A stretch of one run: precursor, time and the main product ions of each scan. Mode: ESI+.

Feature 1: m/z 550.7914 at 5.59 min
++++ [60-100%]: 230.1149 | +++ [25-60%]: 70.0647 | ++ [5-25%]: 136.0762 / 155.0821 / 183.1498 / 213.0879 / 217.1348 / 235.1449 / 245.1298 / 263.1408 / 337.2252 / 419.7281 / 439.1971 / 550.7934

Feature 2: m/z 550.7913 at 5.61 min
++++ [60-100%]: 230.1144 | +++ [25-60%]: 70.0646 | ++ [5-25%]: 136.0761 / 155.0824 / 183.1503 / 213.0880 / 217.1344 / 235.1455 / 245.1294 / 263.1404 / 337.2246 / 419.7284 / 439.1975 / 550.7921

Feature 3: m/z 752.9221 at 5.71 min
++++ [60-100%]: 215.1395 | +++ [25-60%]: 340.1623 / 360.1915 / 653.3610 | ++ [5-25%]: 70.0644 / 226.1189 / 229.1555 / 245.1276 / 263.1390 / 296.1968 / 316.1876 / 453.2457 / 530.2992 / 638.3490

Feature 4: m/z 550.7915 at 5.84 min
++++ [60-100%]: 230.1138 | +++ [25-60%]: 70.0645 | ++ [5-25%]: 136.0758 / 155.0817 / 183.1496 / 213.0873 / 217.1342 / 235.1448 / 245.1286 / 252.1346 / 263.1394 / 337.2238 / 419.7265 / 550.7913

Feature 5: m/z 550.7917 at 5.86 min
++++ [60-100%]: 230.1137 | +++ [25-60%]: 70.0643 | ++ [5-25%]: 136.0758 / 155.0816 / 183.1494 / 213.0871 / 217.1338 / 235.1441 / 245.1291 / 252.1346 / 263.1392 / 337.2236 / 419.7268 / 550.7925

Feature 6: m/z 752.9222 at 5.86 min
++++ [60-100%]: 215.1390 / 653.3614 | +++ [25-60%]: 340.1614 / 453.2461 / 752.9208 | ++ [5-25%]: 70.0643 / 226.1185 / 230.1146 / 316.1870 / 409.2443 / 425.2510 / 537.3027 / 545.2929 / 638.3500

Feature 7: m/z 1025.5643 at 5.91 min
++++ [60-100%]: 1025.5670 | +++ [25-60%]: 583.3238 / 827.4296 | ++ [5-25%]: 245.1136 / 342.1815 / 355.1615 / 455.2649 / 472.2914 / 486.2702 / 555.3298 / 584.3265 / 682.3926 / 781.4608 / 828.4324

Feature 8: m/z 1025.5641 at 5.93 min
++++ [60-100%]: 1025.5685 | +++ [25-60%]: 583.3237 / 827.4297 / 828.4326 | ++ [5-25%]: 245.1141 / 342.1815 / 455.2652 / 472.2914 / 486.2700 / 555.3296 / 584.3265 / 653.4022 / 682.3923 / 781.4601

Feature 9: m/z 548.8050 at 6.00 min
++++ [60-100%]: 230.1135 | ++ [5-25%]: 70.0644 / 136.0755 / 155.0813 / 183.1492 / 213.0873 / 217.1336 / 235.1442 / 245.1284 / 252.1346 / 263.1390 / 337.2234 / 365.2187 / 419.7265

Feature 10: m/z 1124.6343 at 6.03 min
++++ [60-100%]: 1124.6342 | +++ [25-60%]: 583.3237 / 926.4959 / 1122.5573 | ++ [5-25%]: 342.1816 / 344.1817 / 455.2647 / 472.2401 / 781.4599 | + [0-5%]: 454.2293 / 486.2692 / 555.3285 / 653.4000 / 682.3931

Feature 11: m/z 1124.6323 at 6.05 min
++++ [60-100%]: 1124.6326 | +++ [25-60%]: 583.3240 / 926.4965 / 1122.5570 | ++ [5-25%]: 342.1811 / 344.1820 / 455.2656 / 472.2408 / 781.4602 | + [0-5%]: 454.2297 / 486.2717 / 555.3303 / 653.4017 / 682.3926

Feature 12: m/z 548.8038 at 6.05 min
++++ [60-100%]: 230.1138 | ++ [5-25%]: 70.0644 / 136.0756 / 155.0816 / 183.1496 / 213.0873 / 217.1338 / 235.1446 / 245.1289 / 252.1350 / 263.1395 / 337.2237 / 365.2185 / 419.7273

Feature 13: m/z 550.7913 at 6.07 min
++++ [60-100%]: 230.1138 | ++ [5-25%]: 70.0644 / 136.0758 / 155.0817 / 183.1496 / 213.0875 / 217.1338 / 231.1167 / 235.1444 / 245.1288 / 263.1394 / 337.2238 / 419.7265 / 550.7926

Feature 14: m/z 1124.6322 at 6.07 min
++++ [60-100%]: 1124.6344 | +++ [25-60%]: 583.3247 / 926.4968 | ++ [5-25%]: 342.1819 / 344.1828 / 455.2658 / 472.2410 / 781.4606 / 1122.5582 | + [0-5%]: 454.2302 / 456.2700 / 555.3329 / 653.4017 / 682.3892

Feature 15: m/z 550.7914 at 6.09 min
++++ [60-100%]: 230.1139 | ++ [5-25%]: 70.0645 / 136.0759 / 155.0817 / 183.1496 / 213.0873 / 217.1341 / 231.1170 / 235.1446 / 245.1287 / 263.1396 / 337.2239 / 419.7269 / 550.7927

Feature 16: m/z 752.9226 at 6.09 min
++++ [60-100%]: 360.1925 | +++ [25-60%]: 215.1393 / 296.1968 | ++ [5-25%]: 70.0646 / 169.1346 / 197.1288 / 229.1546 / 395.2654 / 653.3617 / 751.3676

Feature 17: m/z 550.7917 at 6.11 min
++++ [60-100%]: 230.1140 | +++ [25-60%]: 70.0646 | ++ [5-25%]: 136.0760 / 155.0817 / 183.1498 / 211.1448 / 217.1343 / 231.1171 / 235.1446 / 245.1290 / 263.1398 / 337.2243 / 419.7275 / 550.7932

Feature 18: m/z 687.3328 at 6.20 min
++++ [60-100%]: 229.1549 | +++ [25-60%]: 440.2498 / 687.3307 | ++ [5-25%]: 70.0644 / 167.0818 / 212.1029 / 217.0818 / 230.1582 / 288.1194 / 309.1458 / 534.2198 | + [0-5%]: 189.0870 / 244.1290 / 619.2709

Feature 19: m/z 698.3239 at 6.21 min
++++ [60-100%]: 698.3222 | +++ [25-60%]: 217.0821 / 229.1548 | ++ [5-25%]: 70.0645 / 183.1491 / 189.0879 / 230.1583 / 245.1151 / 288.1204 / 695.8504 / 696.4656 | + [0-5%]: 155.0823 / 399.2632 / 462.2331

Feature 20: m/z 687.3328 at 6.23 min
++++ [60-100%]: 229.1548 | +++ [25-60%]: 440.2499 / 687.3317 | ++ [5-25%]: 70.0644 / 110.0709 / 167.0815 / 212.1028 / 217.0821 / 230.1579 / 244.1294 / 288.1194 / 309.1463 / 534.2204 / 619.2731

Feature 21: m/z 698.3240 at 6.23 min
++++ [60-100%]: 698.3224 | +++ [25-60%]: 217.0820 / 229.1547 | ++ [5-25%]: 70.0643 / 183.1495 / 189.0870 / 211.1447 / 230.1577 / 245.1142 / 288.1192 / 399.2594 / 695.8528 | + [0-5%]: 326.2077 / 473.2768

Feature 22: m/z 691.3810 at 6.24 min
++++ [60-100%]: 244.1293 | +++ [25-60%]: 691.3790 | ++ [5-25%]: 70.0643 / 147.0764 / 185.0922 / 217.1344 / 226.1553 / 229.1547 | + [0-5%]: 261.0898 / 688.8365

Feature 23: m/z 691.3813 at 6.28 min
++++ [60-100%]: 244.1297 | +++ [25-60%]: 691.3818 | ++ [5-25%]: 70.0644 / 147.0767 / 185.0927 / 217.1343 / 226.1561 / 229.1550 / 233.0960 | + [0-5%]: 261.0919

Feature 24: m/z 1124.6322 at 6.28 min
++++ [60-100%]: 1124.6349 | +++ [25-60%]: 583.3250 / 926.4983 | ++ [5-25%]: 342.1822 / 344.1830 / 455.2661 / 472.2413 / 781.4608 | + [0-5%]: 454.2305 / 456.2695 / 486.2713 / 555.3322 / 653.4033 / 682.3929

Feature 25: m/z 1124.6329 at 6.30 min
++++ [60-100%]: 1124.6329 | +++ [25-60%]: 583.3242 / 926.4960 | ++ [5-25%]: 342.1814 / 344.1818 / 455.2649 / 472.2402 / 781.4599 | + [0-5%]: 199.1446 / 454.2299 / 486.2714 / 555.3311 / 653.4020 / 682.3940

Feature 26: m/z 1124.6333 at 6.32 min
++++ [60-100%]: 1124.6312 | +++ [25-60%]: 583.3231 / 926.4951 | ++ [5-25%]: 342.1810 / 344.1811 / 455.2645 / 472.2395 / 781.4589 | + [0-5%]: 454.2291 / 456.2676 / 486.2703 / 555.3299 / 653.4008 / 682.3916

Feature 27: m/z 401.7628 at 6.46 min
++++ [60-100%]: 70.0647 / 229.1554 | +++ [25-60%]: 110.0713 / 166.0619 / 251.1514 | ++ [5-25%]: 183.1495 / 211.1448 / 223.1562 / 234.1248 / 336.2172 / 364.2355 / 376.1983 | + [0-5%]: 116.0707 / 401.7635

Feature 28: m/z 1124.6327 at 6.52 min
++++ [60-100%]: 1124.6404 | +++ [25-60%]: 583.3267 / 781.4647 / 926.5028 / 927.5056 | ++ [5-25%]: 342.1832 / 344.1836 / 455.2673 / 472.2423 / 584.3293 / 653.4050 / 682.3957 / 782.4680 / 928.5082

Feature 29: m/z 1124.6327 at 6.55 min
++++ [60-100%]: 1124.6411 | +++ [25-60%]: 583.3268 / 781.4651 / 926.5026 / 927.5056 | ++ [5-25%]: 342.1834 / 344.1840 / 455.2675 / 472.2427 / 584.3301 / 653.4052 / 682.3962 | + [0-5%]: 454.2320 / 555.3329

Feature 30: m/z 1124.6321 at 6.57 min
++++ [60-100%]: 1124.6398 | +++ [25-60%]: 583.3257 / 781.4633 / 926.5012 / 927.5039 | ++ [5-25%]: 342.1827 / 344.1830 / 455.2664 / 472.2419 / 584.3289 / 653.4047 / 682.3948 | + [0-5%]: 454.2314 / 555.3318

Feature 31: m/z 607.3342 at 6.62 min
++++ [60-100%]: 230.1134 | ++ [5-25%]: 70.0645 / 136.0757 / 155.0812 / 183.1492 / 185.1649 / 213.1599 / 217.1338 / 245.1263 / 252.1348 / 337.2232 / 365.2182 / 594.3231 / 607.3328

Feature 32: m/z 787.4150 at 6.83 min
++++ [60-100%]: 787.4142 | +++ [25-60%]: 230.1136 / 245.1139 | ++ [5-25%]: 70.0640 / 119.0811 / 296.1983 / 331.1617 | + [0-5%]: 169.1328 / 197.1296 / 211.1433

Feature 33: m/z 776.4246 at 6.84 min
++++ [60-100%]: 245.1135 | +++ [25-60%]: 725.4176 / 776.4231 | ++ [5-25%]: 70.0642 / 230.1138 / 296.1982 / 331.1617 / 342.1815 / 395.2657 / 455.2657 / 583.3241 / 774.4179 | + [0-5%]: 215.1395 / 626.3497

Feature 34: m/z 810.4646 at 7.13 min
++++ [60-100%]: 360.1920 | ++ [5-25%]: 70.0641 / 215.1401 / 229.1554 / 263.1387 / 301.2487 | + [0-5%]: 200.1391 / 459.2590

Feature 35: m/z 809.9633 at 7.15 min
++++ [60-100%]: 360.1913 | ++ [5-25%]: 215.1395 / 229.1545 / 263.1391 / 809.9593 | + [0-5%]: 70.0646 / 283.1072 / 511.2532

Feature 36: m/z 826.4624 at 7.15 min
++++ [60-100%]: 344.1812 | +++ [25-60%]: 227.1028 / 230.1138 / 583.3226 / 725.4158 | ++ [5-25%]: 70.0645 / 199.1077 / 296.1974 / 301.2487 / 331.1606 / 395.2655 / 430.2269 / 455.2715 / 626.3506

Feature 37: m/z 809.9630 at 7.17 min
++++ [60-100%]: 360.1908 | ++ [5-25%]: 229.1542 / 255.1128 / 263.1385 / 283.1066 / 511.2534 | + [0-5%]: 200.1389 / 215.1382 / 459.2588

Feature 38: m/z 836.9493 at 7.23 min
++++ [60-100%]: 836.9463 | +++ [25-60%]: 230.1132 / 344.1819 | ++ [5-25%]: 70.0639 / 119.0817 / 197.1281 / 227.1039 / 244.1294 / 296.1976 / 331.1614 | + [0-5%]: 211.1455 / 310.2122 / 395.2624 / 544.3215

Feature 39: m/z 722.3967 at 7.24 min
++++ [60-100%]: 722.3969 | +++ [25-60%]: 298.1773 | ++ [5-25%]: 70.0646 / 171.1133 / 197.1291 / 199.1079 / 227.1040 / 229.1559 / 296.1976 / 344.1826 / 397.2458 | + [0-5%]: 211.1445 / 369.2491 / 496.3154

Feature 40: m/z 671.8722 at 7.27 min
++++ [60-100%]: 197.1292 / 671.8738 | +++ [25-60%]: 169.1342 / 296.1982 | ++ [5-25%]: 70.0646 / 229.1571 | + [0-5%]: 86.0958 / 395.2640

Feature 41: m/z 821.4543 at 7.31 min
++++ [60-100%]: 360.1918 / 821.4512 | ++ [5-25%]: 70.0644 / 200.1398 / 229.1560 / 263.1396 / 337.2222 / 707.3920 / 793.4254 | + [0-5%]: 86.0962 / 183.1496

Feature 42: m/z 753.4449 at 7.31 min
++++ [60-100%]: 360.1928 | +++ [25-60%]: 263.1393 | ++ [5-25%]: 70.0643 / 211.1459 / 229.1553 | + [0-5%]: 86.0971

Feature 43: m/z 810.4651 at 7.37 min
++++ [60-100%]: 360.1914 | ++ [5-25%]: 263.1393 | + [0-5%]: 70.0641 / 459.2591

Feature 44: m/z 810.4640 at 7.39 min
++++ [60-100%]: 360.1919 | ++ [5-25%]: 263.1393 | + [0-5%]: 70.0644 / 200.1394

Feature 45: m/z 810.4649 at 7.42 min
++++ [60-100%]: 360.1925 | +++ [25-60%]: 263.1400 | + [0-5%]: 70.0644 / 200.1394 / 459.2609 / 807.9420

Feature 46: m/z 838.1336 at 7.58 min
++++ [60-100%]: 245.1129 / 838.1285 | ++ [5-25%]: 70.0644 / 226.1189 / 342.1795 / 453.2446 / 455.2619 / 583.3220 / 653.3610 / 827.4252

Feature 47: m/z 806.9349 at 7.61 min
++++ [60-100%]: 230.1135 | ++ [5-25%]: 70.0641 / 183.1488 / 213.0867 / 245.1141 / 337.2224 / 594.3209

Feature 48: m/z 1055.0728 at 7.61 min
++++ [60-100%]: 1055.0693 | +++ [25-60%]: 245.1129 / 941.5062 | ++ [5-25%]: 200.1390 / 1044.0791 | + [0-5%]: 308.1986 / 818.9543

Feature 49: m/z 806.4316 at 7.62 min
++++ [60-100%]: 230.1140 | +++ [25-60%]: 806.4317 | ++ [5-25%]: 70.0644 / 183.1493 / 337.2232 / 365.2192 / 594.3240 / 611.3525

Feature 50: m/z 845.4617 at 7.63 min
++++ [60-100%]: 245.1136 / 845.4602 | +++ [25-60%]: 843.4010 | ++ [5-25%]: 70.0644 / 173.1281 / 197.1300 / 226.1190 / 340.1613 / 453.2459 / 653.3644

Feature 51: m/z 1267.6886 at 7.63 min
++++ [60-100%]: 1267.6875 | ++ [5-25%]: 245.1135 / 653.3661 | + [0-5%]: 827.4293

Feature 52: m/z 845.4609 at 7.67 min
++++ [60-100%]: 245.1132 / 845.4573 | ++ [5-25%]: 70.0645 / 197.1286 / 226.1194 / 340.1621 / 453.2466 / 843.4049

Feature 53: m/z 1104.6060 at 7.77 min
++++ [60-100%]: 1104.6066 | +++ [25-60%]: 344.1818 | ++ [5-25%]: 228.1345 / 991.0444 / 1093.6150 | + [0-5%]: 200.1398 / 308.1963 / 472.2435 / 926.4955

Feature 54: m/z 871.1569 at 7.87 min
++++ [60-100%]: 344.1823 / 871.1555 | ++ [5-25%]: 70.0646 / 199.1084 / 227.1034 / 229.1187 / 296.1985 / 340.1617 / 453.2470 / 455.2657 / 583.3248 / 653.3622 / 843.4860

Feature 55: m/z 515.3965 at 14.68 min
++++ [60-100%]: 350.2577 | +++ [25-60%]: 112.0276 / 223.0494 / 231.1438 / 515.3950 | ++ [5-25%]: 85.1007 / 131.0017 / 295.1949 / 313.2053 / 331.2173 / 387.2426 | + [0-5%]: 71.0843

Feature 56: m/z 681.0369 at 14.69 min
++++ [60-100%]: 353.2663 | +++ [25-60%]: 350.2582 | ++ [5-25%]: 354.2698 / 515.3954 | + [0-5%]: 231.1432

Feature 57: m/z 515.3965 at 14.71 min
++++ [60-100%]: 350.2577 | +++ [25-60%]: 112.0280 / 223.0491 / 231.1432 / 515.3958 | ++ [5-25%]: 85.1006 / 131.0011 / 295.1945 / 313.2063 / 331.2165 / 387.2412

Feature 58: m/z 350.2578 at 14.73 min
++++ [60-100%]: 131.0016 / 350.2576 | +++ [25-60%]: 112.0279 / 295.1946 / 313.2052 | ++ [5-25%]: 95.0852 | + [0-5%]: 71.0843

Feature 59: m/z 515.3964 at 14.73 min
++++ [60-100%]: 350.2578 | +++ [25-60%]: 112.0277 / 223.0495 / 231.1438 / 387.2424 / 515.3955 | ++ [5-25%]: 85.1008 / 131.0016 / 295.1947 / 313.2052 | + [0-5%]: 71.0851

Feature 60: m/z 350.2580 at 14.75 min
++++ [60-100%]: 131.0015 / 350.2579 | +++ [25-60%]: 112.0279 / 295.1946 / 313.2061 | ++ [5-25%]: 95.0858 / 231.1425 / 331.2149

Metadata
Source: Burkholderia dolosa
MS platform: impact II
Medium: LB
Strain: AU0158
Time: 48 h
Treatment: untreated control
Extract: solid-phase extraction
Study: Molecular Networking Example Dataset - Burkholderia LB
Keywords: Burkholderia, ornibactin
